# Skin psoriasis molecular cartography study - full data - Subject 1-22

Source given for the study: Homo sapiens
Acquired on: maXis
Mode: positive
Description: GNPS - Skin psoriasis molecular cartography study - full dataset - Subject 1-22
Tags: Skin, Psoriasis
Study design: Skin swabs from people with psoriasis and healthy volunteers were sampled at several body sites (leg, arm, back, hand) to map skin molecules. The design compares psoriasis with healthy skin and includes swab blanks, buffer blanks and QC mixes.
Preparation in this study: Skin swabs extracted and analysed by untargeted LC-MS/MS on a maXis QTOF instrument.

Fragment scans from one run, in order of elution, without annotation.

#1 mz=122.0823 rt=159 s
79.018:53 88.026:50 91.025:46 97.033:66 97.086:21 100.034:100 100.058:64 102.010:50 102.031:53 102.968:38 105.067:23 111.038:13 112.107:13 120.039:52 122.081:49

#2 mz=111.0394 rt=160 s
88.023:100 99.013:21 111.042:47

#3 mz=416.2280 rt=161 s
157.130:42 178.064:45 185.986:34 201.129:30 202.107:82 208.141:38 209.106:37 216.120:36 217.042:34 229.966:30 240.087:44 253.170:33 254.094:29 257.123:33 274.098:32 328.090:30 393.109:41 416.230:100

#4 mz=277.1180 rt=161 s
86.095:55 99.117:48 120.081:100 122.082:50 123.081:51 130.967:47 133.100:48 166.091:95 167.095:55 170.088:53 181.122:47 223.088:62 231.062:48 243.149:48 259.158:73 260.151:56 260.186:50 261.136:51

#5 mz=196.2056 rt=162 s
89.061:39 99.076:32 114.128:64 115.075:23 133.089:73 137.067:29 143.883:51 151.094:22 151.114:21 172.981:45 176.056:38 177.042:45 179.004:32 184.223:11 196.207:100

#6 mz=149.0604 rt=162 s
102.052:39 107.081:41 124.976:35 125.038:35 149.062:100

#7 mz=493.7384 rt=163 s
110.070:57 128.855:54 161.059:54 181.051:58 211.077:66 212.130:53 241.148:51 279.139:100 280.143:70 295.088:54 298.153:57 315.162:76 349.192:63 383.130:54 394.210:56 429.742:51 448.246:67 489.232:57

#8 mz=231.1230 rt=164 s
97.021:52 97.064:10 112.084:54 157.082:100 160.188:6 175.098:53 184.172:56 189.851:58 195.135:33 213.119:84 213.141:51 214.112:22 217.111:33

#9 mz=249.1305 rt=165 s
109.100:53 111.082:49 131.083:54 133.082:51 141.093:65 153.127:43 157.088:48 161.059:49 167.107:44 183.075:51 183.113:47 205.081:47 213.113:82 221.123:53 231.053:49 231.123:100 232.127:62 244.015:48

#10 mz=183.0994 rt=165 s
95.048:51 96.968:40 97.970:71 109.059:46 117.976:24 123.043:100 124.047:43 125.098:40 131.976:83 155.072:50 155.966:33 156.077:49 159.967:54 162.055:54 165.052:32 167.102:50 177.978:47 183.098:45

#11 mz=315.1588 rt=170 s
99.044:45 115.054:50 147.077:48 149.058:59 165.052:52 167.043:46 210.070:50 211.075:76 213.888:45 214.083:60 225.098:100 237.096:63 238.132:45 240.096:48 273.043:71 279.137:68 292.091:50 296.097:47

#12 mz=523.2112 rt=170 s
149.058:5 169.045:18 211.172:6 219.101:5 220.068:31 221.072:11 231.013:5 238.082:32 239.086:5 289.093:6 307.112:100 308.116:10 309.115:6 355.893:7 366.136:5 475.891:5 503.373:5 521.299:5
